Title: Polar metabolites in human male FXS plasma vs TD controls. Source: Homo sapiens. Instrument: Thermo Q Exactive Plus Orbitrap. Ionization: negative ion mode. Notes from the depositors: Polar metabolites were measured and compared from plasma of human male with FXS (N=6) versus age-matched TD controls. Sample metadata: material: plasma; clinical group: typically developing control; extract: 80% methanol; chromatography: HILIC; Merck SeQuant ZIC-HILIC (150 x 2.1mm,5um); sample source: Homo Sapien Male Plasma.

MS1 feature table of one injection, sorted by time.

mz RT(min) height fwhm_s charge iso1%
100.003 3.79 1.2e5 65 - -
115.014 3.79 1.2e5 10 - -
94.040 3.79 1.1e5 10 - -
84.019 3.79 9.8e4 9 - -
177.077 3.82 4.0e5 66 - -
111.055 3.82 2.8e5 66 - -
146.054 3.82 2.3e5 13 - -
164.046 3.82 2.3e5 11 - -
164.082 3.82 2.2e5 11 - -
152.045 3.82 2.2e5 26 - -
79.956 3.82 2.0e5 27 - -
110.043 3.82 1.6e5 11 - -
147.030 3.82 1.6e5 10 - -
176.082 3.82 1.3e5 22 - -
201.089 3.82 1.2e5 6 - -
127.039 3.82 1.1e5 112 - -
180.077 3.82 1.1e5 10 - -
126.019 3.82 1.1e5 73 - -
137.046 3.82 9.8e4 10 - -
147.055 3.82 9.1e4 16 - -
158.054 3.82 9.1e4 11 - -
121.003 3.82 9.0e4 23 - -
108.032 3.82 9.0e4 22 - -
187.097 3.82 8.8e4 47 - -
218.068 3.82 8.6e4 9 - -
115.029 3.82 8.5e4 11 - -
144.019 3.82 7.7e4 9 - -
149.082 3.82 7.7e4 11 - -
73.016 3.82 7.6e4 14 - -
189.041 3.82 7.6e4 7 - -
174.041 3.82 7.4e4 10 - -
84.044 3.82 7.2e4 11 - -
94.982 3.82 7.2e4 10 - -
393.128 3.82 7.2e4 11 - -
219.992 3.82 7.1e4 11 - -
181.051 3.82 6.9e4 6 - -
125.034 3.84 4.6e5 66 - -
96.055 3.84 2.9e5 13 - -
94.003 3.84 2.4e5 11 - -
142.040 3.84 1.4e5 22 - -
